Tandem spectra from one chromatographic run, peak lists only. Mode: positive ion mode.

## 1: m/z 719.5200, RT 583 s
| m/z | rel. int. |
|---|---|
| 719.5131 | 100 |
| 579.3582 | 81 |
| 593.3643 | 65 |
| 453.2177 | 59 |
| 327.2342 | 43 |
| 327.0796 | 39 |
| 119.0831 | 30 |
| 594.3727 | 28 |
| 576.5175 | 26 |
| 467.2333 | 25 |
| 581.3609 | 22 |
| 305.2733 | 21 |
| 283.2759 | 20 |
| 297.0748 | 20 |
| 174.0969 | 19 |
| 129.0709 | 19 |
| 657.0974 | 18 |
| 167.1074 | 17 |

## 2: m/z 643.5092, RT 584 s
| m/z | rel. int. |
|---|---|
| 177.0879 | 100 |
| 193.1197 | 43 |
| 337.2364 | 35 |
| 497.3774 | 30 |
| 364.3635 | 10 |
| 641.9018 | 7 |
| 194.1268 | 7 |
| 203.1405 | 6 |
| 225.0880 | 5 |
| 367.1313 | 5 |
| 641.4372 | 5 |
| 217.1223 | 4 |
| 282.2762 | 4 |
| 431.3669 | 4 |
| 251.1156 | 4 |
| 599.5214 | 4 |
| 609.4777 | 4 |
| 641.4095 | 4 |

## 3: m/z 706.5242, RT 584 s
| m/z | rel. int. |
|---|---|
| 706.5205 | 100 |
| 595.3977 | 34 |
| 260.1262 | 28 |
| 594.3859 | 26 |
| 548.3918 | 25 |
| 550.4067 | 22 |
| 551.4006 | 19 |
| 411.0652 | 18 |
| 184.0710 | 18 |
| 437.2721 | 17 |
| 463.3170 | 17 |
| 703.5226 | 17 |
| 290.2102 | 17 |
| 692.6530 | 16 |
| 482.2686 | 16 |
| 704.5045 | 15 |
| 591.4497 | 15 |
| 250.2111 | 15 |

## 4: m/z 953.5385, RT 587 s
| m/z | rel. int. |
|---|---|
| 563.2256 | 100 |
| 675.3514 | 78 |
| 619.2886 | 71 |
| 564.2325 | 54 |
| 731.4201 | 50 |
| 620.2944 | 43 |
| 415.1694 | 25 |
| 471.2267 | 24 |
| 621.2753 | 20 |
| 163.1119 | 19 |
| 676.3550 | 19 |
| 732.4218 | 17 |
| 565.2276 | 16 |
| 149.0574 | 15 |
| 205.1269 | 15 |
| 767.3516 | 15 |
| 287.1595 | 13 |
| 159.0697 | 12 |

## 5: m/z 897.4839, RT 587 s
| m/z | rel. int. |
|---|---|
| 563.2256 | 100 |
| 619.2949 | 62 |
| 675.3619 | 47 |
| 620.2868 | 36 |
| 564.2347 | 28 |
| 415.1743 | 22 |
| 676.3570 | 19 |
| 163.1109 | 17 |
| 767.3404 | 14 |
| 712.2756 | 12 |
| 711.2765 | 12 |
| 563.3286 | 9 |
| 731.4180 | 9 |
| 471.2609 | 8 |
| 514.3695 | 7 |
| 680.3921 | 7 |
| 729.2817 | 7 |
| 563.1732 | 6 |

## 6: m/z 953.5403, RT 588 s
| m/z | rel. int. |
|---|---|
| 563.2289 | 100 |
| 675.3537 | 93 |
| 619.2780 | 53 |
| 564.2274 | 40 |
| 620.3037 | 35 |
| 731.4118 | 34 |
| 732.4200 | 31 |
| 676.3571 | 22 |
| 415.1808 | 22 |
| 471.2415 | 19 |
| 149.0603 | 19 |
| 163.1137 | 18 |
| 733.4315 | 18 |
| 205.1228 | 15 |
| 621.3110 | 13 |
| 297.1171 | 12 |
| 107.0649 | 8 |
| 147.0646 | 8 |

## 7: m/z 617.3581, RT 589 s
| m/z | rel. int. |
|---|---|
| 219.1736 | 100 |
| 220.1759 | 38 |
| 351.1208 | 22 |
| 333.1194 | 15 |
| 334.1246 | 14 |
| 475.1790 | 13 |
| 335.1047 | 11 |
| 569.2875 | 10 |
| 397.2466 | 10 |
| 289.1001 | 10 |
| 489.3303 | 10 |
| 566.6381 | 9 |
| 520.2081 | 9 |
| 333.0584 | 9 |
| 477.9795 | 9 |
| 163.1109 | 8 |
| 540.0302 | 8 |
| 335.1274 | 8 |

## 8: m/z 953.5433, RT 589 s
| m/z | rel. int. |
|---|---|
| 563.2298 | 100 |
| 619.2834 | 76 |
| 675.3557 | 47 |
| 711.2827 | 41 |
| 149.0603 | 40 |
| 731.4123 | 40 |
| 620.2969 | 29 |
| 471.2400 | 26 |
| 564.2303 | 25 |
| 184.0743 | 20 |
| 712.2932 | 19 |
| 415.1873 | 17 |
| 548.1494 | 17 |
| 675.2830 | 17 |
| 406.1867 | 15 |
| 513.2621 | 15 |
| 219.1756 | 14 |
| 205.1232 | 12 |

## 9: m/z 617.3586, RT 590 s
| m/z | rel. int. |
|---|---|
| 219.1752 | 100 |
| 220.1766 | 36 |
| 540.0104 | 36 |
| 351.1249 | 30 |
| 333.1325 | 13 |
| 336.1192 | 12 |
| 297.1526 | 10 |
| 569.3004 | 10 |
| 335.1226 | 10 |
| 338.1137 | 10 |
| 351.9743 | 9 |
| 577.2034 | 9 |
| 409.0273 | 9 |
| 615.4082 | 9 |
| 433.1614 | 9 |
| 272.9688 | 9 |
| 151.1173 | 8 |
| 173.1319 | 8 |

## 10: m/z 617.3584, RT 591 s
| m/z | rel. int. |
|---|---|
| 219.1736 | 100 |
| 540.0111 | 45 |
| 351.1210 | 38 |
| 570.2947 | 30 |
| 352.1273 | 24 |
| 364.3515 | 22 |
| 220.1836 | 22 |
| 157.1197 | 22 |
| 338.1359 | 20 |
| 558.0239 | 19 |
| 333.1151 | 19 |
| 309.1170 | 18 |
| 477.2723 | 18 |
| 337.0938 | 17 |
| 617.3639 | 16 |
| 261.1031 | 16 |
| 477.9819 | 15 |
| 551.2900 | 15 |

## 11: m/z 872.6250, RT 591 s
| m/z | rel. int. |
|---|---|
| 872.6203 | 100 |
| 870.6149 | 14 |
| 810.5795 | 13 |
| 812.5768 | 12 |
| 215.1877 | 10 |
| 813.6262 | 9 |
| 362.1940 | 9 |
| 453.3345 | 9 |
| 99.0797 | 8 |
| 707.5573 | 8 |
| 455.2253 | 8 |
| 415.2911 | 8 |
| 323.1589 | 7 |
| 293.2027 | 7 |
| 334.1762 | 7 |
| 638.0186 | 7 |
| 354.2602 | 7 |
| 870.5596 | 6 |

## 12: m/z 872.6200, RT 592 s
| m/z | rel. int. |
|---|---|
| 872.6225 | 100 |
| 870.6249 | 15 |
| 305.1729 | 14 |
| 123.0868 | 8 |
| 812.5959 | 8 |
| 869.6379 | 7 |
| 868.6510 | 6 |
| 289.1581 | 6 |
| 126.0749 | 6 |
| 701.4999 | 6 |
| 233.1987 | 5 |
| 334.1718 | 5 |
| 836.7093 | 5 |
| 278.1479 | 5 |
| 363.1567 | 5 |
| 578.4434 | 5 |
| 813.6105 | 5 |
| 870.7366 | 5 |

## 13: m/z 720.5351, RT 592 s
| m/z | rel. int. |
|---|---|
| 720.5438 | 100 |
| 608.4119 | 45 |
| 324.1423 | 24 |
| 453.2195 | 18 |
| 609.4129 | 16 |
| 194.9973 | 13 |
| 548.3953 | 12 |
| 280.1572 | 10 |
| 496.2919 | 10 |
| 467.2338 | 9 |
| 391.2687 | 9 |
| 580.3919 | 9 |
| 593.3744 | 8 |
| 390.2568 | 8 |
| 452.3063 | 8 |
| 453.3048 | 8 |
| 121.1011 | 7 |
| 462.3213 | 7 |

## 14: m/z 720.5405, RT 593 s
| m/z | rel. int. |
|---|---|
| 720.5408 | 100 |
| 608.4140 | 41 |
| 496.2936 | 28 |
| 278.1383 | 17 |
| 390.2688 | 13 |
| 436.2599 | 11 |
| 195.0028 | 10 |
| 453.2400 | 9 |
| 497.2916 | 9 |
| 609.4120 | 9 |
| 548.3940 | 8 |
| 718.5494 | 8 |
| 594.3738 | 8 |
| 453.2210 | 8 |
| 609.4346 | 7 |
| 324.1435 | 7 |
| 372.2594 | 7 |
| 467.2280 | 7 |

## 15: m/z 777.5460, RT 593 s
| m/z | rel. int. |
|---|---|
| 777.5424 | 100 |
| 265.0688 | 35 |
| 775.5435 | 30 |
| 268.0946 | 22 |
| 285.0986 | 20 |
| 665.4256 | 19 |
| 221.0775 | 15 |
| 720.5275 | 14 |
| 774.4838 | 14 |
| 719.5002 | 13 |
| 341.1632 | 12 |
| 521.3881 | 12 |
| 453.2188 | 11 |
| 175.0703 | 11 |
| 775.6272 | 11 |
| 595.5836 | 11 |
| 205.0908 | 10 |
| 361.2596 | 10 |

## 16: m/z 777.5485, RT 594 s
| m/z | rel. int. |
|---|---|
| 777.5443 | 100 |
| 267.0884 | 44 |
| 719.5187 | 44 |
| 221.0803 | 35 |
| 775.5375 | 35 |
| 268.0923 | 28 |
| 109.1040 | 20 |
| 285.0879 | 19 |
| 580.3682 | 19 |
| 721.5345 | 19 |
| 453.2148 | 19 |
| 333.2091 | 19 |
| 221.0619 | 18 |
| 720.5132 | 17 |
| 184.0778 | 16 |
| 125.0857 | 16 |
| 603.4004 | 15 |
| 255.1836 | 15 |

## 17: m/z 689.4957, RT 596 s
| m/z | rel. int. |
|---|---|
| 689.4962 | 100 |
| 577.3793 | 42 |
| 465.2439 | 20 |
| 578.3815 | 7 |
| 589.5289 | 6 |
| 353.1219 | 6 |
| 645.0423 | 6 |
| 364.7535 | 6 |
| 189.1625 | 6 |
| 263.1956 | 6 |
| 687.2335 | 6 |
| 561.3260 | 5 |
| 339.1807 | 5 |
| 504.3013 | 5 |
| 105.0701 | 5 |
| 443.2568 | 5 |
| 157.9991 | 5 |
| 354.3451 | 5 |

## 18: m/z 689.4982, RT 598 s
| m/z | rel. int. |
|---|---|
| 689.4947 | 100 |
| 577.3715 | 29 |
| 578.3789 | 6 |
| 465.2405 | 5 |
| 354.1274 | 4 |
| 579.3728 | 4 |
| 241.0629 | 4 |
| 686.4604 | 4 |
| 353.1205 | 3 |
| 277.1060 | 3 |
| 168.0715 | 3 |
| 455.0447 | 3 |
| 686.5444 | 3 |
| 239.0520 | 3 |
| 133.1024 | 3 |
| 195.0679 | 3 |
| 197.1184 | 3 |
| 560.4787 | 3 |

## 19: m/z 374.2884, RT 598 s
| m/z | rel. int. |
|---|---|
| 374.2862 | 100 |
| 113.9891 | 7 |
| 178.0730 | 5 |
| 167.9912 | 5 |
| 335.2541 | 4 |
| 201.1561 | 4 |
| 205.1063 | 4 |
| 180.0040 | 3 |
| 301.1800 | 3 |
| 262.1536 | 3 |
| 269.0978 | 3 |
| 290.1356 | 3 |
| 329.3634 | 2 |

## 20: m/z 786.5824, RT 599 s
| m/z | rel. int. |
|---|---|
| 786.5868 | 100 |
| 674.4620 | 15 |
| 784.5621 | 13 |
| 184.0710 | 9 |
| 678.4588 | 8 |
| 195.1826 | 8 |
| 167.9882 | 7 |
| 783.5242 | 7 |
| 548.3883 | 6 |
| 159.1153 | 6 |
| 279.1447 | 6 |
| 784.1193 | 6 |
| 103.0755 | 6 |
| 277.2136 | 6 |
| 195.0066 | 6 |
| 505.2437 | 5 |
| 674.3767 | 5 |
| 125.0783 | 5 |

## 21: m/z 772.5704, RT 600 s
| m/z | rel. int. |
|---|---|
| 772.5676 | 100 |
| 335.2227 | 65 |
| 391.2849 | 36 |
| 392.2928 | 22 |
| 575.4360 | 19 |
| 194.1285 | 17 |
| 336.2205 | 17 |
| 197.0432 | 13 |
| 163.1492 | 13 |
| 690.5815 | 12 |
| 388.1781 | 12 |
| 262.0541 | 12 |
| 208.1351 | 12 |
| 519.3477 | 12 |
| 294.1319 | 11 |
| 151.0761 | 11 |
| 165.0890 | 11 |
| 689.4792 | 11 |

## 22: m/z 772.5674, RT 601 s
| m/z | rel. int. |
|---|---|
| 772.5681 | 100 |
| 391.2773 | 39 |
| 335.2194 | 38 |
| 676.4666 | 25 |
| 184.0825 | 23 |
| 281.1047 | 19 |
| 603.5300 | 15 |
| 383.2792 | 15 |
| 336.2203 | 14 |
| 250.0536 | 14 |
| 322.2076 | 13 |
| 194.1350 | 13 |
| 123.0816 | 13 |
| 575.4388 | 12 |
| 592.5523 | 12 |
| 252.0765 | 12 |
| 768.6320 | 12 |
| 191.1436 | 12 |

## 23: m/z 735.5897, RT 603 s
| m/z | rel. int. |
|---|---|
| 735.5952 | 100 |
| 391.2549 | 88 |
| 521.3814 | 63 |
| 494.4087 | 58 |
| 521.4155 | 53 |
| 291.1529 | 52 |
| 392.2665 | 49 |
| 409.2630 | 47 |
| 660.9557 | 47 |
| 219.1318 | 46 |
| 719.5170 | 46 |
| 335.2613 | 46 |
| 448.2502 | 45 |
| 137.0957 | 44 |
| 540.4339 | 43 |
| 599.5403 | 42 |
| 733.4784 | 42 |
| 537.4333 | 40 |

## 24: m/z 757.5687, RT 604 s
| m/z | rel. int. |
|---|---|
| 757.5692 | 100 |
| 755.5057 | 30 |
| 755.5547 | 15 |
| 306.2108 | 13 |
| 121.1009 | 13 |
| 97.0750 | 12 |
| 337.2398 | 12 |
| 219.1785 | 12 |
| 308.1899 | 11 |
| 645.4418 | 11 |
| 227.1214 | 11 |
| 431.2101 | 10 |
| 455.0167 | 10 |
| 696.9825 | 9 |
| 537.4865 | 9 |
| 531.5402 | 9 |
| 342.1203 | 9 |
| 363.1727 | 9 |

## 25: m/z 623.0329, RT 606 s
| m/z | rel. int. |
|---|---|
| 623.0317 | 100 |
| 540.0067 | 86 |
| 477.9889 | 50 |
| 558.0180 | 37 |
| 455.9880 | 24 |
| 475.9929 | 24 |
| 393.9706 | 23 |
| 415.9745 | 19 |
| 541.0132 | 19 |
| 351.9584 | 17 |
| 331.9532 | 14 |
| 413.9751 | 14 |
| 352.9523 | 9 |
| 329.9569 | 9 |
| 262.2491 | 7 |
| 289.9415 | 7 |
| 353.9759 | 6 |
| 291.9381 | 6 |

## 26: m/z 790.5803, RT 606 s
| m/z | rel. int. |
|---|---|
| 790.5847 | 100 |
| 575.5159 | 23 |
| 786.5838 | 22 |
| 576.5068 | 16 |
| 788.5797 | 15 |
| 787.5907 | 11 |
| 679.4526 | 9 |
| 680.4623 | 9 |
| 219.0608 | 8 |
| 435.0241 | 8 |
| 626.4443 | 7 |
| 235.2090 | 7 |
| 786.5383 | 7 |
| 219.2094 | 7 |
| 788.6285 | 6 |
| 548.3804 | 6 |
| 577.5022 | 6 |
| 184.0682 | 6 |

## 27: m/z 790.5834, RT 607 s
| m/z | rel. int. |
|---|---|
| 790.5761 | 100 |
| 184.0706 | 15 |
| 786.5770 | 15 |
| 575.5064 | 13 |
| 678.4763 | 12 |
| 787.5741 | 10 |
| 678.4395 | 9 |
| 680.4502 | 8 |
| 733.5118 | 7 |
| 548.3851 | 7 |
| 593.3554 | 6 |
| 725.5366 | 6 |
| 421.0876 | 6 |
| 376.0504 | 6 |
| 219.0117 | 6 |
| 203.1850 | 5 |
| 295.1280 | 5 |
| 297.0911 | 5 |

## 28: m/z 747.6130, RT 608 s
| m/z | rel. int. |
|---|---|
| 747.6112 | 100 |
| 685.4929 | 29 |
| 195.0034 | 19 |
| 745.5389 | 16 |
| 196.0020 | 15 |
| 745.4949 | 13 |
| 686.5137 | 13 |
| 731.8382 | 11 |
| 728.5632 | 10 |
| 680.5452 | 9 |
| 257.2349 | 9 |
| 686.4443 | 9 |
| 173.0699 | 9 |
| 271.2431 | 9 |
| 261.0738 | 8 |
| 387.0428 | 8 |
| 195.1350 | 8 |
| 745.6029 | 8 |

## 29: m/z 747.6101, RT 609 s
| m/z | rel. int. |
|---|---|
| 747.6140 | 100 |
| 195.0017 | 22 |
| 744.5474 | 9 |
| 343.2305 | 8 |
| 685.4885 | 7 |
| 745.5538 | 7 |
| 313.2886 | 5 |
| 686.5048 | 5 |
| 292.0545 | 5 |
| 640.5003 | 4 |
| 235.1612 | 4 |
| 619.5386 | 4 |
| 142.9385 | 4 |
| 625.4352 | 4 |
| 131.0886 | 4 |
| 175.1482 | 4 |
| 729.4902 | 3 |
| 387.2114 | 3 |

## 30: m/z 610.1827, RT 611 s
| m/z | rel. int. |
|---|---|
| 355.0684 | 100 |
| 239.0961 | 55 |
| 285.0098 | 44 |
| 356.0689 | 42 |
| 267.0000 | 29 |
| 299.0637 | 26 |
| 418.9933 | 24 |
| 286.0108 | 23 |
| 221.0892 | 21 |
| 281.0510 | 19 |
| 400.9801 | 18 |
| 147.0657 | 18 |
| 268.9739 | 14 |
| 401.9890 | 13 |
| 357.0756 | 13 |
| 359.0258 | 12 |
| 282.0537 | 12 |
| 268.9967 | 11 |

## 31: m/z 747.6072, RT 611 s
| m/z | rel. int. |
|---|---|
| 747.6151 | 100 |
| 195.0049 | 17 |
| 745.5547 | 12 |
| 257.1497 | 8 |
| 95.0858 | 8 |
| 436.9296 | 7 |
| 247.1645 | 7 |
| 744.5114 | 7 |
| 546.1238 | 6 |
| 561.1759 | 6 |
| 703.2748 | 6 |
| 264.2638 | 5 |
| 551.4959 | 5 |
| 375.1807 | 5 |
| 745.6414 | 5 |
| 423.3575 | 5 |
| 341.1167 | 5 |
| 433.3109 | 5 |

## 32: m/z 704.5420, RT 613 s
| m/z | rel. int. |
|---|---|
| 322.1618 | 100 |
| 704.5496 | 89 |
| 304.1565 | 80 |
| 434.2914 | 80 |
| 286.1426 | 74 |
| 350.1510 | 31 |
| 462.2838 | 30 |
| 480.2986 | 28 |
| 190.1244 | 27 |
| 332.1540 | 24 |
| 189.1270 | 19 |
| 217.0945 | 19 |
| 419.1384 | 18 |
| 591.4061 | 18 |
| 593.4241 | 18 |
| 389.2863 | 17 |
| 305.1656 | 17 |
| 276.1548 | 17 |

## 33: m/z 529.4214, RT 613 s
| m/z | rel. int. |
|---|---|
| 529.4204 | 100 |
| 497.3954 | 70 |
| 498.3992 | 24 |
| 499.4018 | 6 |
| 415.9458 | 4 |
| 440.8161 | 3 |
| 463.1318 | 3 |
| 271.1160 | 3 |
| 285.0588 | 3 |
| 121.0653 | 3 |
| 497.2964 | 2 |
| 256.2126 | 2 |
| 415.2241 | 2 |
| 248.0405 | 2 |
| 463.9771 | 2 |
| 363.9508 | 2 |
| 278.2888 | 2 |
| 266.9998 | 2 |

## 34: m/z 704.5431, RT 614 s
| m/z | rel. int. |
|---|---|
| 286.1416 | 100 |
| 639.4962 | 92 |
| 434.2927 | 91 |
| 350.1617 | 65 |
| 462.2895 | 62 |
| 304.1562 | 57 |
| 190.1163 | 53 |
| 546.4091 | 46 |
| 276.1631 | 41 |
| 463.2912 | 41 |
| 322.1429 | 39 |
| 279.1938 | 39 |
| 665.4724 | 34 |
| 480.2830 | 34 |
| 103.0319 | 32 |
| 244.0532 | 32 |
| 533.3971 | 31 |
| 591.3939 | 30 |

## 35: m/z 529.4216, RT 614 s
| m/z | rel. int. |
|---|---|
| 529.4214 | 100 |
| 497.3961 | 94 |
| 498.4019 | 47 |
| 499.4008 | 12 |
| 223.0760 | 8 |
| 498.4629 | 8 |
| 496.8179 | 7 |
| 421.9847 | 7 |
| 527.2278 | 7 |
| 167.9872 | 6 |
| 337.2107 | 6 |
| 497.2887 | 6 |
| 527.4464 | 5 |
| 245.0720 | 5 |
| 527.2648 | 5 |
| 288.2313 | 5 |
| 117.9613 | 5 |
| 414.3466 | 5 |

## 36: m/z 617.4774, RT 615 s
| m/z | rel. int. |
|---|---|
| 617.4823 | 100 |
| 507.3640 | 65 |
| 332.2895 | 57 |
| 219.1724 | 50 |
| 540.0054 | 44 |
| 505.3424 | 43 |
| 369.9685 | 35 |
| 424.0203 | 31 |
| 354.9406 | 31 |
| 553.4136 | 31 |
| 475.9905 | 28 |
| 115.9452 | 26 |
| 444.1933 | 25 |
| 614.4044 | 25 |
| 160.9910 | 25 |
| 333.9474 | 25 |
| 558.0275 | 25 |
| 594.4089 | 24 |

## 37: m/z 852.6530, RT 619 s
| m/z | rel. int. |
|---|---|
| 852.6446 | 100 |
| 784.4751 | 21 |
| 441.1579 | 17 |
| 734.5641 | 16 |
| 210.9978 | 15 |
| 246.0181 | 14 |
| 510.2570 | 14 |
| 443.3166 | 14 |
| 435.0015 | 13 |
| 705.4014 | 13 |
| 215.1719 | 13 |
| 231.0610 | 13 |
| 286.9809 | 13 |
| 266.9538 | 13 |
| 628.4957 | 13 |
| 233.0719 | 12 |
| 686.7867 | 12 |
| 821.6332 | 12 |

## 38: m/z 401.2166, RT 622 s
| m/z | rel. int. |
|---|---|
| 352.6787 | 100 |
| 353.6778 | 77 |
| 354.1769 | 38 |
| 353.1801 | 26 |
| 118.9621 | 21 |
| 161.1384 | 21 |
| 117.9575 | 21 |
| 230.0600 | 19 |
| 271.0979 | 17 |
| 350.9931 | 16 |
| 311.0202 | 15 |
| 324.6519 | 15 |
| 119.0783 | 14 |
| 317.1372 | 14 |
| 211.9333 | 14 |
| 338.9810 | 14 |
| 246.0890 | 13 |
| 152.9648 | 13 |

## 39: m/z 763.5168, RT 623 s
| m/z | rel. int. |
|---|---|
| 101.0725 | 100 |
| 599.5026 | 13 |
| 98.0692 | 11 |
| 621.4861 | 8 |
| 706.1250 | 8 |
| 120.9526 | 8 |
| 665.3561 | 7 |
| 761.0576 | 7 |
| 761.5144 | 6 |
| 100.1112 | 6 |
| 383.3626 | 6 |
| 103.0733 | 5 |
| 664.2995 | 5 |
| 760.7215 | 5 |
| 553.3576 | 5 |
| 124.1147 | 5 |
| 164.0125 | 5 |
| 263.2339 | 4 |

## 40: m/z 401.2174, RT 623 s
| m/z | rel. int. |
|---|---|
| 352.6802 | 100 |
| 353.1782 | 37 |
| 117.9593 | 28 |
| 353.6822 | 20 |
| 340.9765 | 16 |
| 359.9914 | 14 |
| 286.9742 | 13 |
| 324.6550 | 13 |
| 133.9715 | 13 |
| 297.1292 | 12 |
| 317.1370 | 12 |
| 358.9907 | 12 |
| 356.9393 | 12 |
| 222.0012 | 10 |
| 271.1018 | 10 |
| 331.9514 | 9 |
| 325.1463 | 9 |
| 251.0679 | 9 |

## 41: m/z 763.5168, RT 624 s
| m/z | rel. int. |
|---|---|
| 101.0686 | 100 |
| 164.0042 | 38 |
| 622.5053 | 33 |
| 621.4719 | 24 |
| 135.1205 | 24 |
| 599.5095 | 22 |
| 623.5045 | 18 |
| 339.2414 | 18 |
| 120.9705 | 17 |
| 495.2487 | 16 |
| 319.1068 | 15 |
| 565.0412 | 15 |
| 719.4475 | 15 |
| 600.4886 | 14 |
| 248.9528 | 14 |
| 761.3243 | 14 |
| 542.3998 | 14 |
| 649.2995 | 13 |

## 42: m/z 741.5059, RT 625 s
| m/z | rel. int. |
|---|---|
| 741.5021 | 100 |
| 599.5024 | 20 |
| 685.4429 | 11 |
| 660.4756 | 10 |
| 217.1622 | 10 |
| 233.1731 | 9 |
| 137.0687 | 9 |
| 617.5232 | 9 |
| 191.1752 | 8 |
| 219.1771 | 8 |
| 601.5035 | 8 |
| 124.0146 | 8 |
| 303.2234 | 8 |
| 552.5311 | 8 |
| 739.1534 | 7 |
| 246.2368 | 7 |
| 123.0818 | 7 |
| 645.5200 | 7 |

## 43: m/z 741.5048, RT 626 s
| m/z | rel. int. |
|---|---|
| 741.5063 | 100 |
| 599.5068 | 32 |
| 600.5074 | 21 |
| 194.9934 | 16 |
| 256.9096 | 13 |
| 685.4301 | 13 |
| 739.1855 | 12 |
| 739.4376 | 12 |
| 739.6436 | 12 |
| 177.1629 | 12 |
| 378.2248 | 12 |
| 308.1445 | 12 |
| 306.2908 | 11 |
| 167.0357 | 11 |
| 507.4225 | 11 |
| 173.0275 | 10 |
| 691.0201 | 10 |
| 699.4460 | 10 |

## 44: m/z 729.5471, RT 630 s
| m/z | rel. int. |
|---|---|
| 685.4330 | 100 |
| 686.4363 | 78 |
| 433.3040 | 54 |
| 727.4648 | 29 |
| 687.4440 | 19 |
| 729.5466 | 17 |
| 434.3091 | 17 |
| 689.4391 | 9 |
| 124.0722 | 8 |
| 375.2298 | 8 |
| 704.9712 | 7 |
| 545.3372 | 7 |
| 374.2296 | 7 |
| 696.0409 | 7 |
| 685.5738 | 6 |
| 475.0241 | 6 |
| 593.0835 | 6 |
| 727.9337 | 6 |

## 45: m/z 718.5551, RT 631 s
| m/z | rel. int. |
|---|---|
| 650.5674 | 100 |
| 195.0046 | 61 |
| 651.5760 | 48 |
| 551.3309 | 21 |
| 461.2092 | 20 |
| 652.5896 | 19 |
| 355.2680 | 17 |
| 132.9918 | 17 |
| 421.3122 | 17 |
| 493.9542 | 14 |
| 523.3984 | 14 |
| 715.5517 | 14 |
| 536.4731 | 14 |
| 366.3652 | 13 |
| 495.2664 | 13 |
| 523.5153 | 13 |
| 573.4204 | 13 |
| 463.2105 | 12 |

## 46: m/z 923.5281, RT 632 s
| m/z | rel. int. |
|---|---|
| 569.2158 | 100 |
| 570.2104 | 37 |
| 571.2225 | 28 |
| 707.3402 | 21 |
| 159.9737 | 20 |
| 645.2599 | 18 |
| 645.1821 | 17 |
| 548.2254 | 16 |
| 919.0096 | 15 |
| 630.5204 | 15 |
| 204.1463 | 14 |
| 768.4545 | 14 |
| 842.0084 | 14 |
| 820.5126 | 13 |
| 292.1634 | 12 |
| 553.2185 | 12 |
| 632.2490 | 12 |
| 435.2135 | 12 |

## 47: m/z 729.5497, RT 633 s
| m/z | rel. int. |
|---|---|
| 685.4387 | 100 |
| 686.4370 | 99 |
| 433.3073 | 81 |
| 729.5490 | 58 |
| 687.4410 | 41 |
| 434.3071 | 24 |
| 269.0009 | 15 |
| 662.5659 | 14 |
| 441.3747 | 14 |
| 527.4338 | 14 |
| 726.2238 | 12 |
| 591.3692 | 12 |
| 559.5064 | 11 |
| 705.4626 | 11 |
| 468.2286 | 11 |
| 688.4500 | 11 |
| 725.6780 | 11 |
| 430.7935 | 11 |

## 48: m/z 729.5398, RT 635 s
| m/z | rel. int. |
|---|---|
| 433.3058 | 100 |
| 434.3152 | 33 |
| 685.4289 | 24 |
| 686.4391 | 18 |
| 727.9770 | 17 |
| 727.4773 | 17 |
| 195.0067 | 15 |
| 687.4372 | 12 |
| 727.5754 | 9 |
| 319.2256 | 8 |
| 167.9949 | 7 |
| 317.2073 | 5 |
| 194.9715 | 4 |
| 449.2710 | 4 |
| 173.0040 | 4 |
| 727.7007 | 3 |
| 663.5536 | 3 |
| 335.0040 | 3 |

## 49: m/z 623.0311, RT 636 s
| m/z | rel. int. |
|---|---|
| 540.0060 | 100 |
| 623.0330 | 80 |
| 477.9904 | 47 |
| 475.9890 | 35 |
| 413.9753 | 34 |
| 558.0175 | 29 |
| 393.9769 | 21 |
| 455.9947 | 17 |
| 331.9619 | 17 |
| 352.9478 | 15 |
| 476.9965 | 15 |
| 540.9938 | 15 |
| 415.9631 | 14 |
| 290.9239 | 14 |
| 373.9723 | 14 |
| 289.9437 | 14 |
| 457.9865 | 13 |
| 478.9882 | 12 |

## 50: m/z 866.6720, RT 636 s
| m/z | rel. int. |
|---|---|
| 866.6698 | 100 |
| 363.2669 | 12 |
| 663.4380 | 11 |
| 506.2506 | 10 |
| 828.6255 | 10 |
| 446.3264 | 10 |
| 593.3571 | 10 |
| 459.1653 | 9 |
| 255.9177 | 8 |
| 353.1732 | 8 |
| 239.0859 | 8 |
| 333.1555 | 8 |
| 457.3250 | 8 |
| 774.5012 | 8 |
| 808.8032 | 8 |
| 365.1966 | 7 |
| 798.6587 | 6 |
| 537.5095 | 6 |

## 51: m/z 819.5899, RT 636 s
| m/z | rel. int. |
|---|---|
| 817.5934 | 100 |
| 750.6414 | 45 |
| 201.0480 | 39 |
| 329.0460 | 38 |
| 707.4481 | 35 |
| 264.1295 | 32 |
| 597.4747 | 30 |
| 360.1750 | 29 |
| 671.4734 | 28 |
| 816.5792 | 28 |
| 520.3724 | 27 |
| 735.5439 | 27 |
| 752.7623 | 27 |
| 461.3178 | 25 |
| 163.1470 | 25 |
| 708.4670 | 25 |
| 451.3272 | 24 |
| 479.4001 | 24 |

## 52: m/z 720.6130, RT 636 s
| m/z | rel. int. |
|---|---|
| 720.6074 | 100 |
| 718.5928 | 76 |
| 364.2320 | 10 |
| 109.1000 | 10 |
| 563.4359 | 10 |
| 411.3257 | 9 |
| 475.2445 | 9 |
| 129.9878 | 9 |
| 524.4315 | 9 |
| 624.5125 | 8 |
| 176.9948 | 8 |
| 717.5729 | 8 |
| 509.2940 | 7 |
| 717.5410 | 7 |
| 651.5536 | 7 |
| 320.1868 | 7 |
| 421.3088 | 7 |
| 546.4527 | 6 |

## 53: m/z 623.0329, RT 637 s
| m/z | rel. int. |
|---|---|
| 540.0051 | 100 |
| 623.0281 | 91 |
| 477.9855 | 41 |
| 558.0184 | 30 |
| 455.9826 | 25 |
| 289.9495 | 17 |
| 475.9977 | 16 |
| 457.9777 | 15 |
| 393.9725 | 15 |
| 415.9702 | 12 |
| 540.9998 | 12 |
| 559.0167 | 11 |
| 331.9579 | 10 |
| 413.9744 | 10 |
| 208.9693 | 10 |
| 620.3715 | 10 |
| 354.9356 | 9 |
| 354.9729 | 9 |

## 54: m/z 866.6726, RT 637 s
| m/z | rel. int. |
|---|---|
| 866.6680 | 100 |
| 808.4531 | 15 |
| 227.1208 | 13 |
| 822.2565 | 12 |
| 540.1922 | 12 |
| 548.9729 | 11 |
| 448.9745 | 10 |
| 642.4648 | 10 |
| 115.9605 | 9 |
| 545.3746 | 9 |
| 222.9790 | 9 |
| 577.0090 | 9 |
| 821.3979 | 8 |
| 532.8937 | 8 |
| 590.4360 | 8 |
| 862.6963 | 8 |
| 325.2058 | 7 |
| 863.4080 | 7 |

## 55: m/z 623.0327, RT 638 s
| m/z | rel. int. |
|---|---|
| 623.0247 | 100 |
| 540.0063 | 63 |
| 558.0183 | 32 |
| 413.9774 | 31 |
| 477.9916 | 29 |
| 331.9603 | 25 |
| 455.9921 | 25 |
| 393.9746 | 23 |
| 475.9969 | 13 |
| 373.9641 | 12 |
| 353.9567 | 10 |
| 109.1010 | 10 |
| 289.9468 | 9 |
| 559.0223 | 9 |
| 495.9971 | 8 |
| 414.8614 | 8 |
| 207.9607 | 8 |
| 415.9716 | 7 |

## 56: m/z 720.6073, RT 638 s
| m/z | rel. int. |
|---|---|
| 720.6115 | 100 |
| 718.5843 | 30 |
| 195.0040 | 25 |
| 717.5624 | 13 |
| 437.2115 | 10 |
| 228.9595 | 10 |
| 179.1424 | 10 |
| 319.2251 | 10 |
| 321.2504 | 9 |
| 219.1553 | 9 |
| 524.4962 | 9 |
| 115.0731 | 8 |
| 149.1348 | 8 |
| 214.0951 | 8 |
| 260.1292 | 7 |
| 411.3589 | 7 |
| 495.2768 | 7 |
| 472.9893 | 7 |

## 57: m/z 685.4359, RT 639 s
| m/z | rel. int. |
|---|---|
| 615.4976 | 100 |
| 685.4332 | 85 |
| 616.4914 | 33 |
| 683.5325 | 16 |
| 337.2787 | 12 |
| 209.0788 | 12 |
| 612.9250 | 11 |
| 545.3702 | 9 |
| 421.0323 | 9 |
| 448.9893 | 9 |
| 216.1829 | 9 |
| 175.0409 | 9 |
| 554.3605 | 8 |
| 652.4121 | 8 |
| 335.1623 | 8 |
| 683.4381 | 8 |
| 295.9951 | 8 |
| 305.0557 | 8 |

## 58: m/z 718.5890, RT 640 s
| m/z | rel. int. |
|---|---|
| 718.5960 | 100 |
| 195.0044 | 18 |
| 650.5612 | 7 |
| 173.0156 | 6 |
| 218.9938 | 5 |
| 525.8263 | 5 |
| 225.2312 | 5 |
| 491.9334 | 5 |
| 170.9384 | 5 |
| 258.1799 | 4 |
| 125.0704 | 4 |
| 716.5455 | 4 |
| 716.5830 | 4 |
| 292.1911 | 4 |
| 115.9664 | 4 |
| 717.0770 | 4 |
| 380.2819 | 4 |
| 298.2988 | 4 |

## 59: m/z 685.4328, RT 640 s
| m/z | rel. int. |
|---|---|
| 615.4956 | 100 |
| 685.4338 | 72 |
| 616.4968 | 50 |
| 617.5070 | 20 |
| 615.4080 | 10 |
| 683.4571 | 10 |
| 107.9697 | 10 |
| 467.3118 | 9 |
| 323.3096 | 9 |
| 623.8965 | 8 |
| 149.1270 | 8 |
| 325.2016 | 8 |
| 376.2948 | 7 |
| 502.8549 | 7 |
| 185.0177 | 7 |
| 447.2932 | 7 |
| 683.3506 | 7 |
| 424.4551 | 7 |

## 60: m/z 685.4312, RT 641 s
| m/z | rel. int. |
|---|---|
| 685.4291 | 100 |
| 615.5020 | 61 |
| 616.5021 | 16 |
| 297.2548 | 15 |
| 164.0761 | 14 |
| 615.3762 | 13 |
| 683.5361 | 12 |
| 386.3306 | 11 |
| 683.4792 | 11 |
| 496.2676 | 10 |
| 239.2336 | 10 |
| 580.9693 | 10 |
| 162.9947 | 9 |
| 372.9885 | 9 |
| 261.1956 | 9 |
| 273.1770 | 9 |
| 376.7606 | 9 |
| 447.2882 | 8 |

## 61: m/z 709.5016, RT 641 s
| m/z | rel. int. |
|---|---|
| 641.5087 | 100 |
| 642.5095 | 35 |
| 607.3990 | 28 |
| 705.8113 | 19 |
| 496.2718 | 14 |
| 495.2678 | 14 |
| 551.3367 | 14 |
| 306.2549 | 12 |
| 126.9688 | 11 |
| 314.2735 | 10 |
| 486.3758 | 10 |
| 625.4773 | 10 |
| 305.2504 | 9 |
| 643.5425 | 9 |
| 137.0710 | 9 |
| 608.3950 | 9 |
| 225.1602 | 9 |
| 529.4679 | 8 |

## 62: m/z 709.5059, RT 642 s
| m/z | rel. int. |
|---|---|
| 641.5056 | 100 |
| 642.5096 | 57 |
| 706.4842 | 33 |
| 706.1411 | 22 |
| 607.3904 | 21 |
| 705.7864 | 18 |
| 706.8061 | 16 |
| 214.0433 | 14 |
| 664.4559 | 13 |
| 235.2065 | 13 |
| 220.1742 | 13 |
| 495.2882 | 12 |
| 597.4811 | 12 |
| 608.4075 | 12 |
| 551.3314 | 12 |
| 199.0185 | 12 |
| 575.4948 | 12 |
| 646.5132 | 12 |

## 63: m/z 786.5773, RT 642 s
| m/z | rel. int. |
|---|---|
| 719.5984 | 100 |
| 718.5898 | 65 |
| 720.5972 | 26 |
| 784.4819 | 21 |
| 439.2254 | 11 |
| 124.0898 | 10 |
| 676.5374 | 9 |
| 784.5623 | 9 |
| 167.9810 | 8 |
| 771.7585 | 8 |
| 643.5370 | 8 |
| 621.0378 | 8 |
| 720.0112 | 8 |
| 565.2747 | 7 |
| 218.9154 | 7 |
| 506.3491 | 7 |
| 647.5320 | 7 |
| 464.9678 | 7 |

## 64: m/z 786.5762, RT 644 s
| m/z | rel. int. |
|---|---|
| 718.5961 | 100 |
| 719.5994 | 33 |
| 784.5296 | 21 |
| 184.0807 | 20 |
| 552.5195 | 20 |
| 784.5706 | 20 |
| 147.0406 | 19 |
| 483.2977 | 19 |
| 131.0868 | 18 |
| 567.2286 | 16 |
| 239.2390 | 15 |
| 329.0212 | 15 |
| 718.5420 | 14 |
| 384.2705 | 14 |
| 602.5059 | 13 |
| 559.3290 | 13 |
| 720.5942 | 12 |
| 315.2112 | 12 |

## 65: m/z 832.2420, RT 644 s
| m/z | rel. int. |
|---|---|
| 355.0673 | 100 |
| 299.0577 | 35 |
| 281.0574 | 26 |
| 149.0409 | 19 |
| 415.0342 | 19 |
| 185.0120 | 17 |
| 301.0612 | 14 |
| 344.9763 | 14 |
| 359.0281 | 13 |
| 356.0646 | 13 |
| 326.9629 | 12 |
| 429.0807 | 12 |
| 417.0424 | 12 |
| 489.0810 | 12 |
| 392.4363 | 11 |
| 829.6665 | 11 |
| 239.0957 | 11 |
| 341.0133 | 11 |

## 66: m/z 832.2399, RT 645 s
| m/z | rel. int. |
|---|---|
| 355.0681 | 100 |
| 239.0972 | 38 |
| 356.0670 | 34 |
| 342.0363 | 29 |
| 281.0514 | 27 |
| 315.1387 | 26 |
| 418.0351 | 25 |
| 319.3012 | 24 |
| 339.0395 | 22 |
| 284.0625 | 22 |
| 168.1107 | 21 |
| 357.0632 | 21 |
| 163.1814 | 20 |
| 761.6122 | 19 |
| 460.9480 | 19 |
| 142.1652 | 19 |
| 344.2245 | 18 |
| 173.0973 | 18 |

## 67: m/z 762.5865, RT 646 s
| m/z | rel. int. |
|---|---|
| 762.5850 | 100 |
| 650.4661 | 35 |
| 494.3319 | 15 |
| 538.3402 | 13 |
| 604.4543 | 11 |
| 426.2067 | 10 |
| 164.0040 | 10 |
| 492.3293 | 9 |
| 306.1344 | 8 |
| 606.4794 | 8 |
| 530.3829 | 8 |
| 418.2540 | 6 |
| 632.4389 | 6 |
| 334.1221 | 6 |
| 651.4810 | 6 |
| 120.9676 | 5 |
| 362.2032 | 5 |
| 621.5067 | 5 |

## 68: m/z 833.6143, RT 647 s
| m/z | rel. int. |
|---|---|
| 833.6219 | 100 |
| 831.5995 | 81 |
| 355.0770 | 41 |
| 221.0852 | 30 |
| 356.0652 | 29 |
| 767.5111 | 24 |
| 831.8090 | 22 |
| 695.6163 | 19 |
| 831.0880 | 18 |
| 285.0143 | 17 |
| 185.0874 | 16 |
| 374.2515 | 16 |
| 227.0408 | 16 |
| 267.0852 | 16 |
| 283.0364 | 16 |
| 550.9967 | 16 |
| 830.5679 | 16 |
| 400.9787 | 15 |

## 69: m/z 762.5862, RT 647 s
| m/z | rel. int. |
|---|---|
| 762.5857 | 100 |
| 650.4631 | 42 |
| 164.0082 | 22 |
| 306.1365 | 17 |
| 362.1913 | 15 |
| 316.1260 | 14 |
| 380.2144 | 14 |
| 606.4751 | 13 |
| 651.4730 | 12 |
| 494.3427 | 12 |
| 306.1025 | 11 |
| 492.3199 | 11 |
| 539.3477 | 11 |
| 599.4930 | 11 |
| 538.3252 | 11 |
| 677.5770 | 10 |
| 390.1876 | 10 |
| 530.4484 | 10 |

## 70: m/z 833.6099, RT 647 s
| m/z | rel. int. |
|---|---|
| 833.6092 | 100 |
| 267.0865 | 67 |
| 285.0989 | 65 |
| 355.0702 | 45 |
| 239.1012 | 41 |
| 773.5867 | 32 |
| 831.6163 | 30 |
| 767.4789 | 20 |
| 721.4857 | 20 |
| 341.0185 | 17 |
| 616.5699 | 17 |
| 359.0341 | 16 |
| 222.0893 | 16 |
| 287.0001 | 16 |
| 281.0482 | 15 |
| 357.0716 | 15 |
| 549.3383 | 15 |
| 551.3499 | 15 |

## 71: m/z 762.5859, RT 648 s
| m/z | rel. int. |
|---|---|
| 762.5858 | 100 |
| 676.5880 | 31 |
| 650.4727 | 25 |
| 492.3361 | 17 |
| 538.3390 | 16 |
| 520.3232 | 16 |
| 677.5916 | 16 |
| 418.2639 | 13 |
| 306.1308 | 13 |
| 599.5038 | 12 |
| 439.2175 | 11 |
| 600.5040 | 10 |
| 288.1255 | 9 |
| 275.9621 | 9 |
| 706.5045 | 8 |
| 604.4742 | 8 |
| 606.4841 | 8 |
| 539.3382 | 8 |

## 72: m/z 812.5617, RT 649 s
| m/z | rel. int. |
|---|---|
| 676.5884 | 100 |
| 677.5847 | 53 |
| 809.4597 | 26 |
| 678.5897 | 24 |
| 810.4934 | 12 |
| 184.0652 | 7 |
| 366.2319 | 7 |
| 676.4604 | 7 |
| 747.5752 | 6 |
| 555.0335 | 6 |
| 676.2286 | 6 |
| 576.4982 | 5 |
| 156.9925 | 5 |
| 316.1688 | 5 |
| 236.0456 | 5 |
| 319.2165 | 5 |
| 161.0051 | 4 |
| 357.2530 | 4 |

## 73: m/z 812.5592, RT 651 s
| m/z | rel. int. |
|---|---|
| 676.5806 | 100 |
| 677.5867 | 70 |
| 678.5873 | 18 |
| 679.5973 | 7 |
| 810.4835 | 7 |
| 151.0372 | 7 |
| 422.3707 | 6 |
| 251.0863 | 6 |
| 401.9395 | 6 |
| 676.6909 | 6 |
| 584.2822 | 6 |
| 476.2470 | 6 |
| 117.9589 | 5 |
| 205.0445 | 5 |
| 659.5821 | 5 |
| 246.0853 | 5 |
| 205.0121 | 5 |
| 809.4359 | 5 |

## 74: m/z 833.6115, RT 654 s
| m/z | rel. int. |
|---|---|
| 833.6025 | 100 |
| 267.0818 | 46 |
| 221.0831 | 29 |
| 249.0766 | 24 |
| 257.1046 | 22 |
| 156.9933 | 22 |
| 285.1011 | 21 |
| 831.1014 | 19 |
| 285.0775 | 18 |
| 831.5901 | 18 |
| 721.4920 | 17 |
| 267.1592 | 15 |
| 190.9020 | 15 |
| 477.2141 | 15 |
| 337.2211 | 15 |
| 830.6262 | 14 |
| 193.0969 | 14 |
| 252.9735 | 14 |

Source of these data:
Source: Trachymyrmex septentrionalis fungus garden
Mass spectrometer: maXis
Study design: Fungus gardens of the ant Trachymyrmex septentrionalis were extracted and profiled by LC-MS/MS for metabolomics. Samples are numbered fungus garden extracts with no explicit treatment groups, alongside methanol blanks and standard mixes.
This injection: method: C18 UHPLC, maXis Q-TOF ESI; material: fungus garden; extract: DCM:MeOH 2:1
Project: 20180213 NSF FGA metadata MassIVE
